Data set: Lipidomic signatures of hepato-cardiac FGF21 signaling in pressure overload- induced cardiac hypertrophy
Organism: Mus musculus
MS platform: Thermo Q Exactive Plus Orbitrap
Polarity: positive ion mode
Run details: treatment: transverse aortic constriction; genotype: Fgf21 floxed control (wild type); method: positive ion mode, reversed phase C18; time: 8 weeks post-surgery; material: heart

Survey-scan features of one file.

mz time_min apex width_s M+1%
764.5612 8.92 1.2e6 11 -
782.5700 8.95 8.1e5 17 -
293.1859 8.95 5.2e5 15 -
984.8795 8.95 4.9e5 13 -
909.6709 8.98 1.2e6 10 -
220.1335 8.98 6.8e5 55 -
224.1838 8.98 6.6e5 50 -
162.1125 8.98 6.5e5 55 -
243.1858 8.98 5.1e5 53 -
262.1551 9.01 5.0e5 24 -
822.6022 9.05 9.7e5 8 -
262.1995 9.05 5.2e5 17 -
208.1698 9.05 5.0e5 50 -
245.1942 9.05 4.9e5 15 -
162.0915 9.05 4.9e5 59 -
796.6231 9.08 8.1e5 15 -
173.1076 9.08 5.8e5 298 -
237.1235 9.08 5.1e5 101 -
183.1213 9.08 4.7e5 23 -
188.1436 9.11 7.8e5 136 -
200.1839 9.11 5.8e5 34 -
322.2126 9.11 5.4e5 52 -
194.1371 9.11 5.4e5 50 -
661.4939 9.11 5.0e5 11 -
283.2380 9.11 4.4e5 13 -
157.1700 9.14 5.9e5 17 -
209.1762 9.14 5.6e5 15 -
282.2176 9.14 5.2e5 7 -
197.2015 9.14 4.6e5 38 -
285.2366 9.17 5.3e5 15 -
309.2172 9.17 4.6e5 15 -
766.5372 9.20 1.2e6 9 -
225.1235 9.20 5.5e5 59 -
714.5448 9.23 6.8e5 8 -
213.1680 9.23 5.3e5 57 -
340.3938 9.26 5.5e5 36 -
275.1866 9.30 5.2e5 60 -
392.2924 9.33 1.3e6 10 -
508.2829 9.33 8.8e5 10 -
983.8764 9.33 8.5e5 42 -
526.2934 9.33 7.7e5 8 -
253.2216 9.33 6.6e5 318 -
253.2273 9.33 5.4e5 113 -
705.5200 9.33 4.6e5 38 -
293.1971 9.36 5.1e5 64 -
782.5704 9.39 1.2e6 13 58
241.1659 9.39 6.2e5 23 -
817.7227 9.39 5.8e5 11 -
800.7247 9.39 5.7e5 15 -
293.1859 9.39 5.3e5 54 -
245.1941 9.42 5.9e5 13 -
304.2383 9.42 4.9e5 73 -
213.1235 9.42 4.2e5 11 -
162.1125 9.45 5.6e5 21 -
921.6708 9.49 9.1e5 9 -
828.5526 9.49 6.1e5 8 -
218.1542 9.49 5.7e5 79 -
262.1995 9.52 5.0e5 21 -
317.2336 9.61 4.7e5 17 -
209.1762 9.65 6.1e5 26 -
850.6335 9.71 1.3e6 17 61
280.2211 9.71 4.0e5 13 -
557.3991 9.74 5.3e5 28 -
252.1787 9.74 4.9e5 15 -
178.1076 9.77 5.2e5 30 -
224.1869 9.77 5.1e5 66 -
282.2176 9.80 5.3e5 83 -
202.1188 9.80 4.6e5 38 -
183.1574 9.80 4.4e5 15 -
239.1583 9.83 4.5e5 30 -
162.1123 9.86 6.3e5 21 -
307.2492 9.86 5.3e5 34 -
816.5526 9.90 1.2e6 13 53
770.6068 9.90 1.2e6 19 49
255.1815 9.90 6.9e5 252 -
285.1809 9.90 4.5e5 12 -
796.6226 9.93 8.1e5 19 -
228.1786 9.93 6.5e5 164 -
252.1820 9.99 5.5e5 68 -
320.2809 9.99 4.7e5 28 -
281.2223 9.99 4.6e5 24 -
256.1909 10.02 5.2e5 38 -
171.1130 10.05 4.9e5 39 -
774.5419 10.08 1.2e6 9 -
178.0865 10.08 4.9e5 45 -
396.3322 10.08 4.5e5 41 -
241.1660 10.11 4.5e5 32 -
321.2536 10.11 4.2e5 24 -
239.1583 10.14 4.3e5 8 -
236.1867 10.18 9.9e5 278 -
162.1123 10.18 6.2e5 15 -
279.1815 10.18 4.6e5 19 -
661.4936 10.21 4.8e5 34 -
308.1968 10.21 3.9e5 24 -
291.2067 10.24 5.4e5 105 -
790.5756 10.30 5.5e5 9 -
238.1074 10.30 5.4e5 21 -
307.2016 10.30 5.3e5 140 -
880.6214 10.30 4.9e5 92 -
162.1115 10.33 5.9e5 45 -
155.1545 10.33 5.8e5 256 -
171.1130 10.33 5.6e5 15 -
170.1371 10.36 4.1e5 23 -
772.6227 10.39 1.0e6 24 50
340.3938 10.39 4.8e5 116 -
784.5810 10.43 7.1e5 23 -
252.1787 10.43 4.7e5 32 -
243.1857 10.43 4.5e5 36 -
178.1076 10.43 4.5e5 37 -
245.1761 10.43 3.9e5 9 -
820.5863 10.46 1.3e6 13 -
212.1476 10.46 4.8e5 77 -
293.1859 10.49 4.5e5 19 -
295.2604 10.49 4.1e5 9 -
321.2536 10.52 4.5e5 38 -
843.6597 10.55 7.7e5 9 -
245.1941 10.55 5.0e5 23 -
617.4672 10.55 4.1e5 11 -
317.2336 10.58 5.2e5 21 -
223.1555 10.58 4.5e5 28 -
780.5923 10.67 1.2e6 13 -
268.2382 10.67 4.7e5 38 -
193.0974 10.67 4.6e5 10 -
826.5727 10.74 6.2e5 15 -
396.3321 10.80 4.8e5 32 -
202.1803 10.83 4.9e5 26 -
295.2603 10.86 4.3e5 24 -
152.1265 10.96 5.3e5 125 -
705.5197 10.96 4.2e5 34 -
263.1947 10.99 5.1e5 43 -
243.1857 10.99 5.0e5 32 -
307.2128 10.99 5.0e5 99 -
265.2100 10.99 4.9e5 21 -
617.4673 10.99 4.8e5 18 -
610.5416 11.05 1.2e6 7 -
730.5761 11.08 7.7e5 13 -
864.6492 11.08 6.2e5 17 -
236.1397 11.08 4.6e5 82 -
275.1754 11.11 4.6e5 32 -
816.6399 11.17 1.1e6 22 -
162.1125 11.17 6.3e5 56 -
661.4934 11.17 5.3e5 32 -
269.1761 11.20 5.7e5 255 -
285.1808 11.20 5.6e5 110 -
285.3344 11.20 5.1e5 177 -
171.1130 11.20 5.0e5 73 -
320.2808 11.20 4.7e5 60 -
178.0865 11.20 4.7e5 37 -
778.5759 11.23 1.2e6 15 53
282.2176 11.30 5.8e5 80 -
223.1555 11.30 5.5e5 100 -
245.1942 11.30 4.7e5 65 -
262.1551 11.33 4.5e5 47 -
307.2128 11.33 4.4e5 21 -
188.1647 11.33 4.1e5 11 -
201.1388 11.36 6.4e5 233 -
249.1791 11.36 6.0e5 298 -
228.1345 11.36 4.5e5 19 -
202.1188 11.39 5.4e5 125 -
159.1130 11.39 5.2e5 52 -
861.6705 11.42 1.2e6 13 48
761.6544 11.42 9.7e5 15 -
768.5527 11.42 9.5e5 17 -
162.1118 11.42 6.4e5 41 -
661.4933 11.42 5.0e5 15 -
230.1864 11.42 5.0e5 26 -
840.6496 11.45 5.2e5 9 -
162.1028 11.45 4.4e5 56 -
163.0868 11.48 5.3e5 86 -
236.2121 11.48 5.3e5 127 -
178.1076 11.48 5.2e5 121 -
304.2019 11.48 5.1e5 103 -
331.2493 11.48 4.6e5 28 -
880.6218 11.51 4.9e5 19 -
279.1815 11.51 4.3e5 28 -
280.2382 11.51 4.2e5 19 -
233.1286 11.51 4.0e5 11 -
295.2604 11.58 4.0e5 32 -
310.2239 11.61 4.7e5 24 -
749.5463 11.61 4.4e5 15 -
308.1968 11.61 4.1e5 28 -
283.2380 11.64 4.8e5 67 -
181.1449 11.64 4.4e5 30 -
284.1968 11.64 3.9e5 28 -
252.1820 11.67 6.1e5 65 -
243.1857 11.67 5.6e5 33 -
252.1788 11.67 4.9e5 11 -
193.1612 11.70 4.4e5 33 -
170.1371 11.70 4.3e5 93 -
795.6362 11.76 6.4e5 13 -
293.2447 11.76 5.7e5 172 -
831.6960 11.79 6.9e5 9 -
184.0737 11.79 6.4e5 20 -
705.5198 11.79 5.0e5 17 -
265.1659 11.79 4.4e5 26 -
197.2015 11.82 6.1e5 213 -
272.2121 11.82 4.5e5 17 -
772.5863 11.86 1.2e6 17 -
261.2424 11.86 5.2e5 211 -
221.2015 11.86 4.0e5 22 -
